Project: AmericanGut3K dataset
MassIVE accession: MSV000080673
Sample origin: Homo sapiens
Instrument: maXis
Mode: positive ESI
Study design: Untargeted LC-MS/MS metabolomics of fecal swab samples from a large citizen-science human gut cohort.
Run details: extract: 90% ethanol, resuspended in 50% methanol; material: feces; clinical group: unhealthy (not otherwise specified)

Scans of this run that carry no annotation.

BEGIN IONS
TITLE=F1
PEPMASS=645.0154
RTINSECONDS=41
227.0396 338
283.9521 311
344.0681 311
464.8692 283
477.0320 324
493.1929 405
522.5782 230
525.1974 270
622.0075 230
642.9987 540
643.2111 526
643.2739 459
645.0072 999
END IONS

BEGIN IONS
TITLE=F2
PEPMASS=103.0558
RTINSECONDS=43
79.0161 119
103.0549 999
END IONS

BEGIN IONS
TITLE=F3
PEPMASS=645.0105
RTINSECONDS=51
83.0207 391
134.9426 310
145.1324 364
306.0438 256
316.9543 324
353.9571 297
439.0298 418
443.8470 648
532.8757 378
550.7856 310
565.7311 283
581.0148 297
585.1050 337
589.1317 378
599.7830 324
602.9886 297
643.2368 283
645.0145 999
END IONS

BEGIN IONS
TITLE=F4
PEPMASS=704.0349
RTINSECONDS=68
90.9794 63
211.0094 78
288.9269 81
330.9516 122
361.2354 63
480.7315 97
487.3257 119
537.4723 106
583.0154 97
590.9072 81
602.0280 81
615.7493 91
634.9645 78
644.0071 999
645.0089 194
647.0184 66
658.2112 94
702.0937 69
END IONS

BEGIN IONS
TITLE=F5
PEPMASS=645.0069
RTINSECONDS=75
89.0756 999
224.9442 238
237.0039 216
282.9423 352
340.2318 329
389.9571 375
392.3905 284
434.8465 261
457.7406 238
462.7542 261
522.1610 329
524.8506 273
545.8691 431
557.9012 238
571.2346 182
580.8606 204
622.0377 238
END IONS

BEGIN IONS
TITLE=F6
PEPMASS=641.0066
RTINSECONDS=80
255.0278 500
286.0453 586
315.9242 869
472.2048 500
477.4673 521
482.8407 348
501.2781 543
505.1184 478
539.3538 999
543.6177 565
575.9100 500
594.5620 500
599.9581 456
602.0029 434
630.5150 369
631.6203 586
END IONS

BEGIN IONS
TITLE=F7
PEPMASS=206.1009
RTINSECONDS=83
98.9855 46
109.1017 69
136.9580 40
143.0697 50
144.0790 82
146.0604 133
147.0615 74
147.0928 74
159.0900 44
160.0923 172
165.0088 44
176.9744 69
182.9778 50
188.0703 999
189.0685 122
189.1173 57
204.0924 40
206.1045 40
END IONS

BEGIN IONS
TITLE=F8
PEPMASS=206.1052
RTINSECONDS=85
107.0465 36
118.0680 174
130.0624 33
132.0829 29
142.0734 86
143.0723 156
144.0843 71
146.0603 458
147.0625 34
159.0585 31
159.0934 31
160.0940 30
164.9698 38
170.0622 72
181.9278 36
188.0708 999
189.0739 52
190.1766 42
END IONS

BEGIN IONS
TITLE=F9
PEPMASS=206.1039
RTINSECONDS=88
84.9594 30
118.0661 239
130.0667 69
132.0820 97
134.1311 21
142.0668 26
143.0674 54
144.0829 97
144.9222 23
145.0760 32
146.0611 339
159.0922 38
170.0644 167
181.9450 26
187.9897 27
188.0717 999
189.0513 29
206.1034 28
END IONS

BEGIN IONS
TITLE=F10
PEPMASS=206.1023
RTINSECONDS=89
117.0577 41
118.0666 144
132.0826 28
133.0760 16
142.0676 13
143.0742 19
144.0557 18
144.0810 106
146.0599 301
147.0639 27
155.0606 19
159.0904 45
163.0020 24
170.0575 21
184.9717 17
188.0707 999
189.0732 63
206.1018 34
END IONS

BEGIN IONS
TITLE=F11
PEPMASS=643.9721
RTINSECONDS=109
233.0975 547
340.9919 595
357.1818 405
374.8527 500
379.8763 999
440.7404 738
478.0362 999
478.8539 547
502.7299 690
523.2350 500
564.8477 476
567.7178 690
571.1843 714
588.2275 642
589.1431 595
604.3098 524
612.0647 571
641.0055 714
END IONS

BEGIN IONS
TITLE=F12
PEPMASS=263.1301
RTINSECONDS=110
117.9918 328
121.1028 157
134.9965 164
136.9301 200
138.1258 157
147.1157 143
158.1069 214
158.1249 257
159.0795 164
180.9850 164
207.9688 257
222.8986 200
223.0918 157
241.0039 157
241.1461 257
241.9657 214
256.9558 128
261.1280 999
END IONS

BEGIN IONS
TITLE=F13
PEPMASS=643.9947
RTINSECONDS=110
334.0435 408
342.9844 571
370.8290 489
379.1554 510
396.0638 428
396.3828 469
405.0244 428
462.8954 693
496.0435 673
507.0926 489
513.9412 489
542.0173 387
545.8996 387
584.8810 428
602.0129 408
613.7409 367
622.0416 530
640.9883 999
END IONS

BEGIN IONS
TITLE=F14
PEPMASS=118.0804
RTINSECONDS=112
104.0330 999
END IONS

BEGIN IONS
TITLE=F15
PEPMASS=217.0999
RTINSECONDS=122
116.0637 117
124.0845 92
144.0825 468
154.9439 92
158.0948 103
174.9013 56
174.9946 75
184.9654 83
188.0202 114
194.9545 70
195.0145 81
201.1394 50
204.1028 72
211.9900 50
217.1031 999
END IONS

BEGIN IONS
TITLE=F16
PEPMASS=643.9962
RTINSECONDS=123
237.9552 658
242.9914 609
246.9150 609
286.0654 463
360.1655 804
366.9775 585
442.1740 512
457.0006 512
482.8759 439
540.7802 390
543.8052 536
556.1207 999
562.0053 634
584.9091 439
602.0278 561
640.8629 804
641.0131 902
641.4741 585
END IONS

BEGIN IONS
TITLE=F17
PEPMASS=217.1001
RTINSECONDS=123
130.0601 83
130.9995 73
132.0846 86
139.0747 55
144.0813 304
145.0815 204
151.9363 128
174.9473 162
175.9053 107
188.0029 124
188.0689 62
189.0261 83
190.1047 73
192.9634 73
195.0611 80
212.9559 69
217.1024 999
END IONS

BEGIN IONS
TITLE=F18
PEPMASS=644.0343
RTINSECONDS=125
139.9953 365
154.0344 428
291.0311 555
305.9993 475
327.1825 460
329.0785 460
341.8305 412
380.0688 475
480.6510 539
493.0287 729
499.9035 396
511.9745 571
532.2653 682
539.9803 475
540.9406 460
575.9638 460
602.0196 428
641.0052 999
END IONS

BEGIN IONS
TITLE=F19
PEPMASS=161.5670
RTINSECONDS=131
84.9614 999
91.0561 853
126.0432 634
139.0539 780
140.0600 902
143.9613 414
154.9603 487
END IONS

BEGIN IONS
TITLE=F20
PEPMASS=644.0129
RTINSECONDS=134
133.1002 99
244.1254 73
310.8469 115
341.4144 77
385.0271 77
396.4498 73
430.8724 99
452.7755 73
472.9774 96
478.8928 77
493.9739 77
574.9620 118
576.8978 105
598.9026 80
600.0916 77
641.0109 89
641.4973 303
644.0054 999
END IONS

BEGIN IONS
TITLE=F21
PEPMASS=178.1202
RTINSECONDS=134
91.0551 90
114.9721 68
116.9742 74
119.0502 289
120.0539 121
130.9978 50
132.9844 93
149.0085 78
156.0549 84
160.0409 62
178.1216 999
END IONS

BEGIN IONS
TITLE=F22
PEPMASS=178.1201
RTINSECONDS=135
84.9584 54
118.9167 78
119.0492 274
136.9289 152
149.0139 88
150.8925 108
168.9680 64
172.9801 81
178.1241 999
END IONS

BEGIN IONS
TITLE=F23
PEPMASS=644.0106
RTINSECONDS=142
120.9883 100
259.9626 160
294.9774 77
301.0933 80
324.0971 113
379.9951 77
392.3679 80
404.9240 93
417.1977 100
458.5234 80
472.6671 117
504.7065 93
594.1190 93
600.9979 127
602.0393 173
629.1313 77
641.0087 236
644.0101 999
END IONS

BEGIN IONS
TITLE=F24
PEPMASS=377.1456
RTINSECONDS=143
213.0235 89
261.1323 56
273.3358 99
277.0662 61
277.0915 66
305.9814 66
310.8717 61
314.8515 59
320.1465 79
333.0797 59
339.2306 71
348.1062 125
349.8758 59
353.2035 59
358.0608 64
373.2139 59
375.1660 79
377.1411 999
END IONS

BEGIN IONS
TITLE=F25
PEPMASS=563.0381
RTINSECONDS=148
199.9531 36
292.7066 56
292.8897 43
292.9545 45
293.0153 999
294.0170 142
311.0255 150
314.9960 53
328.0544 43
346.8431 49
405.0078 47
406.0208 50
428.1644 79
461.9527 45
468.4403 38
472.0194 54
474.4844 53
528.4760 38
END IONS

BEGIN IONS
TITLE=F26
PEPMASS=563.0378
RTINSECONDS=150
156.0154 68
187.1042 55
239.0432 72
257.1005 36
264.9733 46
293.0133 999
294.0157 118
295.0257 89
311.0293 59
357.1721 42
401.0252 39
441.9195 36
471.2445 43
473.2057 56
481.2649 105
482.2782 40
490.0477 39
544.3091 58
END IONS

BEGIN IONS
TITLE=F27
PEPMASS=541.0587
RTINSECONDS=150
116.0296 42
156.0100 194
159.9252 38
161.1045 44
177.9678 35
181.0863 41
233.0713 39
269.0313 37
270.9923 39
271.0311 999
272.0326 120
273.0268 99
274.1084 41
276.0027 37
343.9579 37
360.0208 41
466.0945 33
493.5742 37
END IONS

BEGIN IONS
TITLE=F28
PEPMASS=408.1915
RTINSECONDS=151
111.0827 98
149.1346 91
198.1279 94
204.9310 113
214.1258 102
229.1402 160
243.1157 94
294.0068 91
325.9593 91
329.2628 102
330.6904 87
345.0009 84
349.1839 781
351.1849 120
360.9705 189
371.0782 105
383.9805 109
408.1950 999
END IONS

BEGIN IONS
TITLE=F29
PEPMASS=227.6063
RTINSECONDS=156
119.0849 179
139.0519 236
141.0934 255
168.0972 236
181.0342 217
182.0852 302
182.9310 273
183.0804 886
189.0408 311
196.7989 368
198.2037 292
199.1068 255
203.1385 226
205.0918 999
207.0179 179
207.0598 226
208.8886 189
219.1036 236
END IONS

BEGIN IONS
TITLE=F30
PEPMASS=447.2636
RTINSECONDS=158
89.0614 379
103.0410 416
104.0441 159
131.0740 75
133.0857 458
157.0975 82
175.0961 112
177.1138 543
221.1386 72
235.0948 82
323.1755 85
367.1817 82
383.2489 90
393.2095 145
411.2277 137
429.2363 999
430.2338 254
431.2556 100
END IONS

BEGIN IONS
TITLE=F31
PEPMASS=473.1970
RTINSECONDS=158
148.0053 76
175.0555 86
241.0430 126
242.0203 76
244.9681 93
272.9716 83
300.1142 73
335.0596 78
343.0847 78
364.0218 73
368.1257 98
373.0036 78
388.8654 88
407.1752 96
411.0854 86
432.0097 93
455.5457 111
473.1967 999
END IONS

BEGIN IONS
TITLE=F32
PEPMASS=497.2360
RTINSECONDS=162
129.0383 54
188.0490 57
228.0068 63
246.2896 71
251.0788 40
259.1215 75
281.0223 49
300.0043 44
323.2315 40
388.9879 78
411.9797 47
439.3160 42
464.5331 47
478.0996 54
495.1726 42
495.2412 531
495.2891 42
497.2349 999
END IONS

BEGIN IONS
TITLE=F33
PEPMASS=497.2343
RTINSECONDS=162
80.9458 57
81.0343 55
184.9440 60
235.0621 55
294.1126 67
295.1771 60
340.0064 81
353.2172 57
363.1789 62
375.9938 76
393.0406 93
437.2367 91
438.2415 62
442.1161 55
446.8996 55
449.0310 57
495.2428 999
497.2351 865
END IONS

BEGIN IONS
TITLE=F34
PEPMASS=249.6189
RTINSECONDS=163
139.0496 205
142.9993 100
152.0595 105
161.0629 289
163.0288 122
189.0387 139
200.9672 144
205.1012 272
221.0692 139
226.9512 150
227.1026 999
230.0500 255
233.0693 400
233.1320 128
234.0708 111
248.0106 194
END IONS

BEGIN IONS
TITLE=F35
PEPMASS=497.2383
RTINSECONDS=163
117.0684 24
173.1171 14
184.0055 14
204.0880 16
239.0414 14
239.1113 13
248.9851 14
283.1427 20
285.1567 16
331.0575 14
403.8462 17
433.5165 20
437.1958 17
437.2327 140
438.2385 23
495.1443 21
495.2423 999
497.2347 115
END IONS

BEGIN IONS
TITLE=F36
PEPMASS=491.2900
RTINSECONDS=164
87.0462 114
89.0457 68
89.0620 110
103.0373 205
119.0680 73
121.0531 87
133.0848 265
191.0919 105
222.9650 80
235.1158 169
250.1252 96
288.1481 80
371.2297 78
437.2339 265
459.2776 110
473.2590 999
474.2627 212
491.2886 210
END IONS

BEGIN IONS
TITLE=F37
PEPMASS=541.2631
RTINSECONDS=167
112.0774 81
191.0692 90
192.9791 132
197.0352 84
228.0842 90
283.0801 119
311.0698 93
363.0238 87
364.0747 155
374.2275 129
425.0810 93
430.0431 106
437.9939 100
444.0193 97
501.5244 84
528.4812 87
539.2578 702
541.2588 999
END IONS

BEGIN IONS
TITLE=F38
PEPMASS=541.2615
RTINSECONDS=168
136.0813 110
192.0368 96
225.0778 77
236.0829 80
272.9290 80
287.0167 85
319.1333 99
356.1249 85
387.9158 94
391.0855 85
422.4901 118
429.1387 96
434.9865 99
450.9695 72
493.1198 85
503.9241 74
539.2610 685
541.2618 999
END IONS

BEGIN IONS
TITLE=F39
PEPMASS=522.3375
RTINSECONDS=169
87.0457 33
89.0603 414
90.0647 21
133.0870 496
134.0894 29
177.1115 194
178.1149 24
221.1361 71
283.1742 26
309.1894 40
415.2611 26
459.2817 44
485.3026 23
503.3060 999
504.3109 181
505.3141 40
520.3348 946
522.3367 35
END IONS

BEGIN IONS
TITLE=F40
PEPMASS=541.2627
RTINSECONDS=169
79.0542 25
229.1568 23
296.9376 19
325.0936 27
330.9081 22
340.2232 19
358.1758 19
378.2239 19
405.3561 21
420.8211 32
481.2621 156
482.2617 25
486.3423 31
535.5103 20
539.1364 25
539.1916 35
539.2657 999
541.2690 320
END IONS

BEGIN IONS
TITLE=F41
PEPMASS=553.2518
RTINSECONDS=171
118.0773 84
157.1002 84
236.8593 75
246.9332 93
283.1656 75
338.1622 99
369.1327 129
393.0541 87
407.0982 111
455.9776 99
462.2252 87
469.5471 114
474.1130 78
492.3157 102
495.2314 105
506.5064 93
550.2771 102
553.2471 999
END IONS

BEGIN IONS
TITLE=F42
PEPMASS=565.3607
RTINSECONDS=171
87.0453 127
89.0614 486
90.0645 74
133.0873 644
134.0909 88
177.1111 339
234.0276 80
242.0543 59
397.2477 96
408.1022 63
459.2735 65
530.3207 67
538.7639 80
547.3314 999
548.3408 188
549.3406 76
549.7193 74
565.3616 427
END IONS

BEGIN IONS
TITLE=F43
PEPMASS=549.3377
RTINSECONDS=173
89.0601 622
90.0643 42
131.0686 54
133.0871 681
134.0918 56
177.1124 632
178.1151 63
221.1390 189
265.1631 72
283.1793 34
309.1887 63
353.2203 51
415.2483 37
459.2823 81
503.3113 92
547.2739 40
547.3325 999
549.3384 72
END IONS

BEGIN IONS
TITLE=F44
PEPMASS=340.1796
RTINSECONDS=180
132.0985 23
133.0907 31
142.0390 17
188.1048 21
192.8932 18
209.1265 20
225.8983 25
264.0435 19
268.9190 22
277.7228 29
279.0290 19
282.9071 27
285.0350 21
289.1756 19
329.1885 17
336.7842 30
338.1710 40
340.1786 999
END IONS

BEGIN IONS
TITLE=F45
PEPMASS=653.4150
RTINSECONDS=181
87.0454 62
89.0606 476
90.0645 27
131.0706 40
133.0863 526
134.0888 49
177.1120 247
178.1154 31
221.1414 68
265.1629 37
309.1880 49
353.2178 36
547.3348 23
635.3854 975
636.3901 266
637.3875 98
638.3976 24
653.4155 999
END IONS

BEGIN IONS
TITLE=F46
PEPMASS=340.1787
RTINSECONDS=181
124.0178 11
126.0367 12
133.0885 22
144.0772 13
163.0787 20
166.0882 11
206.9470 12
213.0601 11
257.9094 15
276.9961 12
283.1768 18
316.1623 24
317.1367 18
329.6792 11
334.1515 11
338.1811 26
338.6650 15
340.1794 999
END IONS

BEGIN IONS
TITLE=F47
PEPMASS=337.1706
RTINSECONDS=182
89.0587 121
133.0856 145
144.0775 92
166.0898 161
188.1011 59
189.0419 42
207.0561 48
210.1182 44
233.0717 35
240.1153 48
251.0818 91
262.1289 40
277.0960 42
284.1445 34
315.1593 70
318.1929 59
329.1872 97
337.1716 999
END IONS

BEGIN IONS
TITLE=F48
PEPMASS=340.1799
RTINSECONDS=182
85.0284 19
89.0604 38
144.0759 40
168.0711 24
191.0884 23
198.0808 30
220.0656 19
226.9951 18
266.0848 18
277.1002 25
287.8669 18
299.0054 19
318.9607 33
329.6961 21
337.1723 19
337.6772 21
338.1736 43
340.1775 999
END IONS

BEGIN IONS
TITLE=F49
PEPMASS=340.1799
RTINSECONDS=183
89.0589 37
117.0725 41
141.0871 64
166.0925 57
168.0010 32
174.0735 44
221.1406 26
234.8611 32
264.9500 38
265.1707 44
296.1961 32
302.1402 47
307.1115 29
320.8855 50
331.2131 34
333.0445 28
338.1744 48
340.1801 999
END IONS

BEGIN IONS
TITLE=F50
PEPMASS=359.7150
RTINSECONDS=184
89.0608 999
133.0853 714
144.0766 489
166.0891 753
174.0767 105
177.1100 219
188.1040 594
210.1142 266
218.1010 124
221.1404 152
232.1305 199
254.1380 107
276.1535 109
277.0959 118
315.1598 109
337.1695 148
351.2009 856
351.7015 231
END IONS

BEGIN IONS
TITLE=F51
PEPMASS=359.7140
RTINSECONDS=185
89.0606 999
133.0857 697
144.0775 250
166.0910 734
177.1138 310
188.1023 434
210.1183 619
217.1005 67
221.1382 110
232.1330 495
233.0695 83
254.1439 145
262.1293 90
329.6885 68
337.1707 111
340.2106 76
351.2024 631
351.7059 148
END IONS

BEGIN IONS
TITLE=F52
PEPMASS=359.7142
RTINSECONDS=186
89.0603 999
90.0631 59
133.0855 361
144.0778 809
155.0995 78
166.0906 783
177.1129 329
178.1167 165
188.1034 496
210.1169 223
221.1371 180
230.1572 62
232.1249 200
254.1465 163
276.1534 61
283.1778 130
351.1996 524
351.7090 177
END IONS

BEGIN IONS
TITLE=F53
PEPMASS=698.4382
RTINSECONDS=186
87.0436 26
89.0608 214
90.0655 16
107.0694 26
131.0675 23
133.0859 188
134.0876 39
177.1120 62
178.1139 13
265.1609 25
327.1976 19
608.0314 16
610.1008 19
643.1273 18
679.4124 229
680.4153 96
696.4405 999
698.4462 101
END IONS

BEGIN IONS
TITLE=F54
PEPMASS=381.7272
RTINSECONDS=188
89.0606 999
133.0854 588
135.1031 93
144.0770 305
166.0904 422
168.1133 89
177.1133 241
188.1011 185
210.1181 349
232.1311 347
233.0695 88
251.0830 86
254.1485 153
276.1511 82
359.1781 123
362.2325 92
373.2128 601
373.7139 143
END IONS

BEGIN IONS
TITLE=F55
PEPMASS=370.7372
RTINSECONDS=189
87.0428 74
89.0611 999
102.0689 229
111.0741 154
133.0869 715
144.0774 168
155.0982 354
166.0895 111
177.1116 885
188.1027 103
199.1246 150
210.1184 87
221.1398 363
243.1541 117
265.1732 73
283.1684 64
362.2284 186
369.1686 64
END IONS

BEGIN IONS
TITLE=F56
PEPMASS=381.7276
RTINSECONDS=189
89.0598 999
102.0684 165
133.0873 922
146.0995 103
166.0904 635
177.1122 307
188.1014 714
210.1192 228
221.1412 99
232.1268 136
233.0705 145
251.0821 105
283.1761 90
303.1523 112
363.2399 90
373.2161 764
373.7131 239
380.2051 99
END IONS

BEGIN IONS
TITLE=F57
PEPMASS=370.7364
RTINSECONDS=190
80.0540 105
82.8943 78
89.0602 999
124.0806 136
133.0855 720
144.0754 114
166.0891 58
177.1118 370
199.1268 170
208.1326 63
210.1163 58
221.1358 203
232.1363 79
283.1799 70
328.0087 60
348.7249 105
349.0050 79
362.2334 130
END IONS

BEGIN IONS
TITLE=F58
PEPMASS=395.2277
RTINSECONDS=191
80.0552 130
87.0466 82
89.0603 717
90.0642 136
102.0687 111
133.0872 999
144.0788 283
155.1012 252
166.0901 378
177.1133 650
188.1022 138
199.1291 161
221.1401 333
232.1246 77
243.1545 89
261.1383 85
362.2243 112
395.2300 113
END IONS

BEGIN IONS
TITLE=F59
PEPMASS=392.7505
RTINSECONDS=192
80.0549 98
89.0606 939
90.0639 82
102.0686 55
133.0857 999
146.0930 86
155.1028 178
166.0898 250
175.0982 60
177.1129 432
178.1169 60
188.1000 120
199.1290 185
210.1159 280
221.1385 233
283.1806 58
384.2348 138
384.7373 83
END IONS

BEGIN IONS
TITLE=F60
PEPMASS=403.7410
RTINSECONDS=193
89.0602 999
124.0810 166
133.0858 910
144.0771 677
166.0912 269
177.1117 575
178.1192 153
180.1042 134
188.1030 631
210.1180 295
221.1386 274
232.1304 298
233.0678 172
254.1427 322
373.2318 164
384.2270 172
384.7423 215
395.2303 814
END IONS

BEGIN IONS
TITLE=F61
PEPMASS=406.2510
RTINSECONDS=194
89.0601 999
102.0661 95
111.0702 95
124.0790 93
133.0873 684
144.0829 72
146.0948 153
155.0994 248
166.0903 125
175.0976 119
177.1123 629
199.1262 232
210.1150 129
221.1066 66
221.1465 226
265.1672 146
303.1735 68
395.7484 63
END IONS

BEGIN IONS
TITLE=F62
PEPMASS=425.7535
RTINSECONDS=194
89.0598 999
133.0879 860
144.0786 247
166.0896 595
177.1117 529
188.1030 645
189.1043 176
210.1163 316
232.1306 189
243.1533 148
265.1678 208
276.1617 161
373.2197 146
406.2490 509
415.7683 200
417.2434 675
417.7408 398
418.2460 168
END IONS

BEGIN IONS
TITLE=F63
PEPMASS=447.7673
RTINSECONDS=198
89.0608 613
133.0849 805
144.0768 341
166.0921 341
177.1118 534
188.1043 277
199.1263 176
210.1153 337
221.1391 130
232.1316 343
243.1527 218
254.1432 172
276.1554 204
428.2664 301
428.7635 133
437.2718 164
439.2545 999
439.7517 102
END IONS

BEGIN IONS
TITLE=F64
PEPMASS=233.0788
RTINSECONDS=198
84.0462 68
86.0966 32
88.0815 53
99.0486 32
148.1089 57
169.0356 51
176.9997 46
186.1878 205
187.1860 38
192.9349 46
210.9289 44
210.9463 55
217.0530 36
222.9429 40
223.0252 46
233.0779 999
END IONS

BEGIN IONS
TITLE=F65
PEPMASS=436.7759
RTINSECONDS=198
89.0607 999
102.0681 136
124.0792 154
133.0865 952
144.0780 191
155.1012 280
177.1128 292
188.1061 107
199.0991 110
199.1276 264
200.1289 104
221.1409 456
222.1429 130
243.1538 94
265.1628 140
428.2600 193
428.7600 118
435.2198 209
END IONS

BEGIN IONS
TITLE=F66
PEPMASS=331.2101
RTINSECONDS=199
86.1006 16
127.0726 13
133.0911 14
143.0675 23
158.0991 16
189.0627 16
194.1255 14
195.0732 18
220.9040 14
273.1222 19
281.1536 24
282.0076 17
307.2156 15
308.1263 13
329.1134 14
329.1610 22
329.1907 108
331.2097 999
END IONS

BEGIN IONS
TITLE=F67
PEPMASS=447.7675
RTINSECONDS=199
87.0444 177
89.0609 999
124.0797 281
133.0844 940
144.0751 225
166.0909 348
177.1121 674
188.1055 149
189.1071 152
193.0516 264
232.1267 157
254.1455 160
425.2256 121
431.2000 163
436.7829 129
439.2519 603
439.7623 356
440.2629 188
END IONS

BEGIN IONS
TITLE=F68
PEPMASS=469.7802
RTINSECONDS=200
89.0607 665
133.0865 999
144.0767 134
166.0901 295
177.1131 520
188.1040 451
199.1334 102
210.1164 242
232.1319 393
254.1424 360
265.1651 264
276.1569 118
298.1708 120
450.2789 285
450.7847 161
458.7888 343
461.2690 603
461.7692 491
END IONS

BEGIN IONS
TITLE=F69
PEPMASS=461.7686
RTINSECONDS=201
87.0411 54
89.0602 626
107.0733 54
118.0761 50
131.0721 87
133.0858 999
144.0780 151
146.0904 75
155.1033 153
166.0919 133
177.1111 375
188.1049 200
210.1167 143
221.1405 179
232.1321 110
243.1162 61
309.1890 54
397.2336 65
END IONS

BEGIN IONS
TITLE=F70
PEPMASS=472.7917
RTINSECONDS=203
80.0555 116
89.0601 803
102.0690 164
107.0714 71
117.0895 71
124.0814 172
131.0697 97
133.0854 999
134.0933 91
155.1012 206
173.1109 127
175.0969 81
177.1124 691
181.0616 59
199.1250 174
210.0957 54
221.1394 278
287.1748 103
END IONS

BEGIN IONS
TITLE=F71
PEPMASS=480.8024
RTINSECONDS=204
80.0426 76
89.0608 503
90.0641 80
111.0752 74
133.0881 999
146.0946 127
155.1001 223
166.0922 202
177.1127 538
188.1046 160
199.1246 93
221.1391 194
232.1317 96
254.1483 84
274.6980 80
450.7891 85
479.2462 233
480.8048 94
END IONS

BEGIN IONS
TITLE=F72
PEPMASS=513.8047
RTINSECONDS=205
89.0602 999
107.0718 187
133.0869 536
166.0894 624
177.1142 206
188.1039 268
199.1325 335
210.1148 356
232.1314 319
254.1442 177
299.1302 182
395.2135 155
494.8098 177
502.8140 346
503.3080 204
505.2930 760
505.7912 407
513.8005 434
END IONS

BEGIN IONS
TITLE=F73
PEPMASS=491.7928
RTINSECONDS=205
89.0620 668
133.0872 999
134.0916 203
144.0777 523
177.1115 963
188.1030 236
193.0515 374
217.1021 182
221.1398 418
232.1282 294
237.0777 203
243.1512 356
276.1571 421
472.2891 258
479.2327 182
483.2821 494
483.7795 233
491.7891 272
END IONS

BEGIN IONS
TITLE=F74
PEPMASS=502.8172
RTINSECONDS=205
89.0595 802
133.0844 999
144.0848 149
155.1002 141
166.0921 213
174.0737 207
177.1115 638
178.1150 164
199.1244 154
210.1158 261
221.1398 594
232.1431 133
243.1510 187
265.1648 300
276.1563 149
309.1912 166
472.2908 149
501.2595 804
END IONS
